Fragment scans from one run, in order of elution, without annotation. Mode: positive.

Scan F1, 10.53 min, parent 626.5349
84.9938 16
99.0123 8
297.1934 5
311.2096 8
327.2175 13
341.1987 6
367.2153 14
560.5004 7
563.4389 6
623.0333 21
623.4645 72
624.0330 5
624.4675 42
626.5345 100

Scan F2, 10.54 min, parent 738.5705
315.1815 3
358.2993 22
359.3021 6
360.3059 2
408.2824 3
482.3229 28
483.3269 7
484.3198 3
614.5464 24
615.5531 13
616.5607 2
663.5259 4
664.5291 3
738.5693 100

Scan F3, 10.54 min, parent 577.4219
81.0330 2
105.0400 3
237.0929 2
276.2172 6
291.1817 3
320.2437 2
321.1688 3
323.1887 11
325.2041 20
473.3543 2
574.4711 3
575.4229 7
575.4695 7
577.4225 100

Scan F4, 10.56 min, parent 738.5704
315.1784 4
358.2983 17
359.3035 8
360.3101 4
482.3234 29
483.3241 7
614.5475 32
615.5527 16
616.5571 3
663.5220 3
664.5274 3
735.5046 2
736.5496 2
738.5683 100

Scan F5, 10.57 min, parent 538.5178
252.2532 9
253.2567 2
256.2485 2
264.2536 100
265.2574 21
282.2662 16
283.2700 4
520.5065 3
536.6079 3

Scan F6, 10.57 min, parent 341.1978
100.0437 9
149.0701 7
297.3159 5
339.1846 13
341.1967 100

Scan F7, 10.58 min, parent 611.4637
209.0975 3
237.0941 5
325.2039 8
355.2142 23
356.2177 9
357.2337 10
358.2294 4
517.4636 3
545.4580 4
608.4698 3
608.6708 5
609.4844 19
609.6716 4
611.4642 100

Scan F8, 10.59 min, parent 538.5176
252.2529 10
264.2540 100
265.2572 18
282.2667 16
283.2686 4
520.5042 2
536.6127 4

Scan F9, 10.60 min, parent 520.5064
109.0729 2
252.2537 12
256.2453 3
264.2538 100
265.2583 24
268.1909 2
280.2483 5
282.2678 10
335.1391 2
500.4838 6
502.4917 2
517.3215 5
517.3748 5
518.4594 3

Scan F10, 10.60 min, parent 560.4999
158.9409 4
159.0921 5
226.9358 4
227.1664 5
267.1993 4
302.2721 5
303.1794 5
303.2192 5
329.2246 4
430.3407 5
436.3382 3
557.4474 26
558.4589 20
560.4996 100

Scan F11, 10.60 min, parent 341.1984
163.0878 7
209.0586 6
296.3147 7
297.3242 6
299.1926 6
339.1815 29
341.1992 100

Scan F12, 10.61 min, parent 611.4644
107.0531 9
173.1084 7
310.3019 9
325.2021 94
326.2050 18
329.1998 6
353.1966 6
355.2161 18
357.2298 21
608.4770 17
608.6676 23
609.4821 100
609.6752 13
611.4647 86

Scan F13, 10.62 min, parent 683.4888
339.2170 8
360.2817 19
383.2485 20
399.2437 83
400.2465 22
424.2785 37
425.2847 11
616.5256 39
617.5229 15
618.5283 7
623.4725 7
680.5259 100
681.5302 53
683.4865 94

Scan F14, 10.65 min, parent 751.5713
361.2640 1
383.3539 1
469.3088 3
470.3085 1
609.4859 1
616.5291 1
617.5180 2
748.5978 1
749.5353 1
749.5927 1
751.5721 100

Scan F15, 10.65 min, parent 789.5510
235.0771 3
279.0716 10
297.0839 5
617.4036 3
674.4638 2
677.4246 6
678.4213 3
729.5295 11
730.5332 4
786.0582 5
786.5867 22
787.0648 2
787.5922 16
789.5536 100

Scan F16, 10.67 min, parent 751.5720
469.3095 3
470.3102 1
751.5723 100

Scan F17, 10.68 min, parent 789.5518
207.0806 3
235.0795 3
279.0735 12
280.0752 2
297.0840 9
353.1518 2
617.4031 4
677.4280 4
678.4269 2
729.5312 9
730.5327 5
786.5889 15
787.5912 9
789.5527 100

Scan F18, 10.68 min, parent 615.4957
121.0717 1
147.0925 1
158.0942 1
276.2548 1
289.1618 2
341.1988 2
357.2298 3
359.2180 2
363.2746 2
612.4298 2
612.4691 4
612.5207 6
613.4776 16
615.4949 100

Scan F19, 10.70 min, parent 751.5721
469.3109 3
470.3097 1
597.4481 1
598.4484 1
667.5269 1
685.5349 1
709.5216 1
749.5687 1
751.5723 100

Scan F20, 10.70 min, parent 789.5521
207.0814 2
235.0818 2
279.0729 14
280.0800 2
297.0839 10
505.2734 2
617.3998 4
618.4026 3
677.4230 5
729.5303 12
730.5339 6
786.5877 14
787.5894 9
789.5526 100

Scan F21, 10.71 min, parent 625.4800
84.9942 9
99.0117 8
369.2325 16
370.2310 5
393.9629 5
540.0025 20
541.0063 5
558.0160 7
565.4585 8
566.4551 5
622.0283 100
623.0312 34
623.4639 14
625.4807 61

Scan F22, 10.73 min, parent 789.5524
233.0636 4
235.0785 3
261.0610 3
279.0739 19
280.0747 3
297.0842 12
353.1479 4
617.4131 4
677.4273 5
729.5280 11
730.5333 4
786.5876 14
787.5915 11
789.5516 100

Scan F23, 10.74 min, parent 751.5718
175.1262 2
193.0610 1
389.2935 2
469.3102 6
513.4264 2
516.4092 1
587.4624 2
597.4534 2
667.5262 2
685.5323 2
686.5514 2
748.5880 3
749.5705 5
751.5729 100

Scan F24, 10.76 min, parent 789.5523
233.0646 6
261.0607 4
269.0872 3
279.0732 24
280.0764 4
297.0843 18
353.1515 3
617.4077 3
677.4286 6
729.5322 8
730.5441 4
786.5862 6
787.5931 5
789.5519 100

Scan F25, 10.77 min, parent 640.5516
84.9941 16
97.0702 2
144.0770 2
177.1413 7
195.1535 7
207.1507 2
285.2656 6
295.1775 4
297.1952 16
298.1970 3
581.4547 2
637.5035 6
638.5337 27
640.5505 100

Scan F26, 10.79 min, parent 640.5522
84.9938 14
109.0720 3
144.0755 5
177.1420 5
195.1534 8
285.2693 3
295.1781 4
297.1946 18
298.1985 5
356.2682 3
383.2455 3
637.5107 7
638.5368 25
640.5509 100

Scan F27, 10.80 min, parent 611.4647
221.0630 3
239.0780 3
284.9962 3
296.3184 3
299.0450 3
325.2037 6
355.0574 14
355.2163 28
356.0635 3
356.2209 5
608.4734 4
608.6690 5
609.4833 17
611.4644 100

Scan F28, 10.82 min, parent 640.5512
84.9942 14
95.0522 2
97.0678 2
144.0760 5
177.1418 6
195.1538 6
267.2542 4
285.2653 4
295.1780 4
297.1926 22
298.1953 4
637.4881 7
638.5353 20
640.5505 100

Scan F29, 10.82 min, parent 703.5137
190.1006 1
286.1316 2
304.1409 2
322.1535 2
350.1479 1
434.2865 1
462.2804 1
479.2570 4
480.2618 1
591.3872 17
592.3932 6
593.3907 1
701.5336 2
703.5135 100

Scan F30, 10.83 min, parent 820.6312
184.0539 1
258.1373 1
348.1375 1
496.3228 1
550.4123 1
587.4600 1
753.5736 1
759.5291 1
763.5038 1
817.5994 1
817.6727 1
818.6451 3
820.6303 100

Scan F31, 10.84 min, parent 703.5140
286.1309 1
304.1418 1
322.1529 1
350.1525 1
434.2832 1
462.2766 1
463.2901 1
479.2593 4
480.2614 1
591.3857 16
592.3903 5
593.3952 1
647.4470 1
703.5136 100

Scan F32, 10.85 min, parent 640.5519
84.9944 16
95.0534 4
97.0696 4
144.0753 3
177.1407 6
195.1541 7
295.1746 4
297.1932 22
298.1958 5
353.1984 5
637.4811 32
638.4853 17
638.5340 22
640.5504 100

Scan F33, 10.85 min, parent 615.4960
167.0303 7
239.0791 8
281.0381 9
286.9954 10
299.0513 8
301.0487 10
355.0613 10
356.0623 12
357.0569 12
358.0588 8
612.5165 12
613.4711 12
613.5044 10
615.4942 100

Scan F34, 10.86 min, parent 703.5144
286.1302 1
304.1422 1
322.1520 1
350.1468 1
434.2854 1
461.2439 2
462.2803 1
479.2569 5
480.2592 1
591.3860 18
592.3913 7
593.3899 2
701.5381 1
703.5135 100

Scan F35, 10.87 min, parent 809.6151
158.9388 1
226.9337 1
527.3533 2
806.6108 1
807.6100 1
809.6152 100

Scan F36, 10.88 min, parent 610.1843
167.0312 13
221.0655 16
239.0790 34
266.9831 22
281.0367 16
284.9972 41
299.0462 33
355.0600 100
356.0616 31
357.0580 24
400.9727 13
607.4686 31
608.4932 13
608.6725 29

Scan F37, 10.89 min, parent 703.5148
349.1161 1
350.1554 1
461.2376 1
479.2569 4
480.2567 2
591.3863 14
592.3878 6
593.3925 1
645.5048 1
647.4504 1
700.5415 1
701.5307 1
702.0082 1
703.5141 100

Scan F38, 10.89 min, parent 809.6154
226.9350 1
527.3524 1
528.3622 1
583.2469 1
807.6148 1
809.6156 100

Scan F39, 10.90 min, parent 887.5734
531.2355 11
549.2466 9
559.2302 7
591.2607 100
592.2633 43
593.2676 7
608.2625 15
609.2707 52
610.2722 16
611.2773 6
820.6296 4
869.5591 11
870.5609 8
887.5746 26

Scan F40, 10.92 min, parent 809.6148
158.9415 1
184.0513 1
279.0798 1
527.3530 3
555.2175 1
583.2451 1
670.5571 1
767.5746 1
805.6270 1
806.6033 1
806.6716 1
807.5676 1
807.6158 1
809.6152 100

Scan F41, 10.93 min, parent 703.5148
237.1334 2
409.3792 2
416.2574 9
479.2592 6
495.2675 3
551.3330 3
591.3876 14
592.3805 4
607.3955 3
663.4604 3
700.5564 3
701.5299 14
701.5685 12
703.5151 100

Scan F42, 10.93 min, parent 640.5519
84.9943 18
95.0523 5
177.1440 4
195.1527 9
267.2541 5
285.2675 3
295.1821 3
297.1949 27
298.1962 6
353.1970 8
637.4808 25
638.4881 13
638.5385 22
640.5498 100

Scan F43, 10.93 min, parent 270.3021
102.0926 2
114.0952 2
186.2011 26
187.2072 2
190.0947 2
202.1145 2
226.2321 8
227.2395 3
230.1251 2
254.2365 2
256.2472 3
270.3008 100

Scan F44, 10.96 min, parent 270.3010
94.0327 2
95.0288 2
100.0778 2
102.0942 3
111.0871 2
114.0992 5
121.0722 3
184.1813 2
186.2021 40
187.2034 4
226.2363 20
227.2433 3
268.2480 5
270.3007 100

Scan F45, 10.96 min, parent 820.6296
124.0581 3
128.1136 5
184.0528 4
355.1730 3
383.3599 3
515.3316 2
685.4413 10
686.4437 13
753.5455 3
817.6083 13
818.1113 7
818.6122 15
818.6478 17
820.6347 100

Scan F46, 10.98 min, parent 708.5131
439.1975 14
440.2028 3
495.2624 80
496.2663 26
497.2704 3
551.3270 100
552.3298 37
553.3335 7
607.3911 95
608.3928 41
609.3963 7
663.4551 74
664.4571 35
665.4590 8

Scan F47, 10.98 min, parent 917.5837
503.2386 9
521.2501 10
552.2700 13
565.2440 16
579.2602 40
580.2635 22
607.2558 29
639.2823 76
640.2845 30
641.2874 9
885.5574 45
886.5611 27
887.5598 12
917.5837 100

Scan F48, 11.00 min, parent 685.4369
685.4366 100

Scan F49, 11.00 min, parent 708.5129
439.1977 17
440.2009 5
495.2623 80
496.2657 27
497.2681 5
551.3260 100
552.3307 39
553.3335 6
607.3901 100
608.3936 40
609.3952 8
663.4536 82
664.4576 40
665.4600 9

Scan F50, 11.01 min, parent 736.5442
74.0601 100
75.0621 5
551.3333 9
552.3368 6
607.3866 5
663.4532 9
664.4641 6
667.5170 5
669.5455 53
670.5510 22
685.4552 6
733.5713 5
733.6261 6
736.5544 10

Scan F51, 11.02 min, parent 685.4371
685.4371 100

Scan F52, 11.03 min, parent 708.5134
439.1978 14
440.2027 3
495.2626 77
496.2661 24
497.2675 4
551.3267 100
552.3301 35
553.3320 7
607.3906 91
608.3934 41
609.3961 8
663.4540 68
664.4575 34
665.4615 7

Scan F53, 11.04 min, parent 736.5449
74.0598 100
369.3364 7
429.3745 4
605.4691 4
606.4582 5
607.3955 9
607.4496 4
608.4001 5
663.4560 4
669.5461 39
670.5485 21
671.5477 4
733.5908 6
734.5577 4

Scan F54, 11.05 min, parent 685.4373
682.6030 1
685.4374 100

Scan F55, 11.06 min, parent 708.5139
439.1985 13
440.1998 4
495.2624 89
496.2665 27
497.2697 6
551.3262 100
552.3298 39
553.3318 8
607.3907 88
608.3942 37
609.3960 8
663.4545 71
664.4574 30
665.4581 7

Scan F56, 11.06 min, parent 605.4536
123.0922 1
200.9289 1
321.1637 1
325.1994 3
352.2449 1
352.3836 1
353.3831 1
545.4938 1
590.6599 1
602.4800 2
602.5178 2
603.4119 4
603.4989 4
605.4529 100

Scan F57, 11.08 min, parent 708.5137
439.1965 17
440.2021 6
495.2622 99
496.2661 33
551.3274 100
552.3303 42
553.3329 8
607.3905 98
608.3923 41
609.3964 9
639.4977 9
663.4529 74
664.4542 34
665.4576 9

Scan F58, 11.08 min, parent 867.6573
226.9337 1
585.3911 1
586.4072 1
591.2642 16
592.2625 6
593.2634 1
603.4640 1
796.5406 1
803.6079 1
811.4681 1
865.6341 1
865.6708 1
865.7180 1
867.6578 100

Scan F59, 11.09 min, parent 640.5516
84.9946 18
112.0451 2
195.1579 5
267.2540 3
297.1944 21
298.1996 3
309.3176 3
310.2994 6
327.3275 8
355.2203 3
356.2731 3
637.4769 3
638.5349 17
640.5502 100

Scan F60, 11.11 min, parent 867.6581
208.1071 1
295.1380 1
359.2125 1
586.3972 1
591.2554 2
592.2798 1
731.5766 1
796.5363 1
811.4576 1
830.6185 1
864.6412 1
865.6276 1
865.7007 1
867.6595 100

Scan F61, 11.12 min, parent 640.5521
84.9943 15
109.0709 4
144.0747 3
177.1417 7
195.1551 8
285.2678 4
295.1755 4
297.1936 22
298.1991 3
310.3017 10
327.3272 4
328.3302 4
638.5365 16
640.5514 100

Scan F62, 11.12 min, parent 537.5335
281.2811 17
282.2662 100
283.2695 22
284.2720 2
299.2928 18
300.2954 5

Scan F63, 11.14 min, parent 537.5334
281.2808 16
282.2662 100
283.2701 19
299.2934 20
300.3008 4
537.5340 4

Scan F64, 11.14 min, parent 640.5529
84.9933 12
112.0462 2
144.0760 4
177.1393 4
195.1533 3
267.2548 3
285.2650 4
297.1940 21
298.1975 4
310.2993 7
327.3264 4
638.4752 2
638.5342 16
640.5499 100

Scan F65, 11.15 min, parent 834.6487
830.6160 1
831.1127 2
831.6143 2
834.6477 100

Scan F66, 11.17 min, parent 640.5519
84.9940 15
121.0720 2
144.0759 3
177.1413 6
195.1528 6
267.2536 3
285.2642 3
295.1751 3
297.1922 27
298.1960 4
310.2977 7
593.5953 2
638.5340 16
640.5509 100

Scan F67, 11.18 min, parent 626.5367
84.9934 24
99.0117 17
144.0784 4
191.1622 2
209.1737 3
311.2111 11
312.2115 2
355.0690 2
370.2832 2
623.0322 12
623.3694 2
624.0352 4
624.5169 6
626.5358 100

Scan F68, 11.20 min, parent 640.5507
84.9943 15
97.0675 2
112.0460 2
144.0752 4
177.1426 3
195.1544 6
267.2534 2
285.2671 4
295.1776 3
297.1923 24
298.1970 6
310.2987 2
638.5339 13
640.5497 100

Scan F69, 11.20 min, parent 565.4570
107.0541 5
145.0715 2
147.0833 2
149.1065 3
264.2502 2
279.1454 2
282.2665 5
307.2009 3
308.1927 3
309.2087 15
310.2073 2
310.2993 3
563.4476 12
565.4564 100

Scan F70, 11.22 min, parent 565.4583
119.0568 2
147.0889 1
149.1071 2
161.1102 2
264.2540 4
282.2664 1
307.2039 2
309.2048 9
310.3004 2
311.2190 2
311.2966 2
562.5270 1
563.4636 5
565.4565 100

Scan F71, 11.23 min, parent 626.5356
84.9944 12
99.0125 24
144.0753 5
239.2166 5
257.2316 4
311.2108 14
312.2136 5
563.4636 5
565.4575 17
566.4557 5
623.0320 21
624.0312 6
624.5244 10
626.5350 100

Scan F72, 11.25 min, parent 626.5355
84.9931 9
99.0119 17
209.1724 5
239.2191 5
283.1774 4
311.2101 16
355.0580 4
565.4562 22
566.4620 12
567.4633 6
623.0303 16
624.0325 4
624.5162 4
626.5356 100

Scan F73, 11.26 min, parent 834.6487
147.0893 2
158.9432 2
226.9349 8
565.4661 10
566.4681 2
567.4622 2
766.6341 2
830.6194 7
831.1154 17
831.6157 15
832.1262 6
832.4762 2
832.6398 5
834.6468 100

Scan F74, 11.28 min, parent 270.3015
95.0542 5
105.0378 4
131.0555 5
142.0509 4
143.0566 4
144.0705 5
159.0937 7
186.1998 30
187.2032 7
199.1301 5
226.2366 15
227.2399 6
268.2484 4
270.3000 100

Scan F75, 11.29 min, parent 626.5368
80.9112 4
84.9936 12
95.0525 3
99.0113 17
257.2313 3
283.1809 3
311.2088 8
312.2152 4
370.2860 3
565.4591 26
566.4660 9
623.0328 20
624.0323 5
626.5368 100

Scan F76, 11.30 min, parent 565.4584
95.0531 1
121.0735 2
133.0743 1
147.0909 2
149.1061 2
252.2521 2
264.2534 17
265.2581 4
282.2651 3
283.2684 2
307.1910 1
309.2090 4
563.4404 2
565.4577 100

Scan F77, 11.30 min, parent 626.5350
84.9935 8
99.0112 16
109.0701 3
144.0759 5
257.2302 4
311.2093 10
565.4634 19
566.4625 6
567.4692 4
623.0328 12
624.0373 5
624.3855 3
624.5211 4
626.5356 100

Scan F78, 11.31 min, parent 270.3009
121.0746 2
131.0571 2
159.0907 3
184.1837 5
186.1996 32
187.2008 4
226.2368 17
230.1286 3
254.2283 2
270.3019 100

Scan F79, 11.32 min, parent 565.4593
147.0933 4
149.1075 4
159.0922 3
161.1116 4
252.2532 4
264.2537 29
265.2584 5
282.2662 6
307.1906 5
309.2071 10
310.2116 5
310.3015 4
563.4421 24
565.4586 100

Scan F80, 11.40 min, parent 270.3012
66.9384 2
114.0958 3
142.1303 2
148.0621 2
184.1838 6
186.1997 42
187.2055 3
226.2349 20
227.2437 3
270.3012 100

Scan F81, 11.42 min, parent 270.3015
102.0953 3
121.0730 3
184.1857 3
185.1814 2
186.1995 43
187.2031 5
226.2346 20
227.2424 2
254.2343 3
270.3009 100

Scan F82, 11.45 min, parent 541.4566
158.9403 2
256.2475 3
264.2559 3
268.9830 1
282.2753 1
283.2675 4
284.2837 3
300.3095 2
311.2863 2
499.2772 1
538.6169 5
539.2798 2
539.3359 2
541.4588 100

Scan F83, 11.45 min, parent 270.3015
83.0548 2
102.0958 7
156.1511 3
186.2001 32
187.2055 4
226.2355 12
227.2360 2
254.2330 3
255.2367 2
270.3008 100

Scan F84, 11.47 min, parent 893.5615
539.2404 100
540.2421 40
541.2452 5
583.2344 3
614.2513 5
615.2598 25
616.2593 8
617.2669 3
893.5584 30

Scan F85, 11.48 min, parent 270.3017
102.0948 2
148.0627 2
158.0818 2
158.1621 2
184.1818 3
186.2011 33
187.2070 2
204.0450 2
214.1654 2
226.2339 12
227.2369 4
268.2503 6
270.3012 100

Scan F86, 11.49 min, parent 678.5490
206.1355 2
331.2529 4
358.2999 16
359.2994 5
422.3008 48
423.3028 15
424.3094 2
614.5483 24
615.5490 11
616.5643 2
675.5203 5
675.6011 2
676.5433 3
678.5493 100

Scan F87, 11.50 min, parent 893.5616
539.2395 100
540.2422 32
541.2447 7
583.2284 4
614.2527 4
615.2598 19
616.2609 10
617.2621 2
893.5603 30

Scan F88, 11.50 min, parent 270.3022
83.0544 2
109.0687 2
114.0992 3
186.2009 32
187.2046 4
226.2359 18
227.2372 3
230.1222 4
268.2488 5
270.3000 100

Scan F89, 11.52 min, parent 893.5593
539.2396 100
540.2424 35
541.2468 5
583.2265 4
614.2488 3
615.2596 23
616.2629 9
617.2632 2
893.5590 27

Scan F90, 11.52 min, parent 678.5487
136.0487 2
331.2545 5
358.2986 19
359.3003 4
360.3113 3
422.2995 52
423.3018 12
424.2983 3
614.5448 25
615.5540 10
616.5568 2
675.5228 3
676.5305 2
678.5479 100

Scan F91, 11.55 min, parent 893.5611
538.2319 2
539.2390 100
540.2435 39
541.2463 8
583.2360 4
614.2492 5
615.2579 20
616.2642 11
893.5591 35

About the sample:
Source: Lobophytum sp.
Mass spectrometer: maXis
Sample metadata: material: soft coral extract
Project: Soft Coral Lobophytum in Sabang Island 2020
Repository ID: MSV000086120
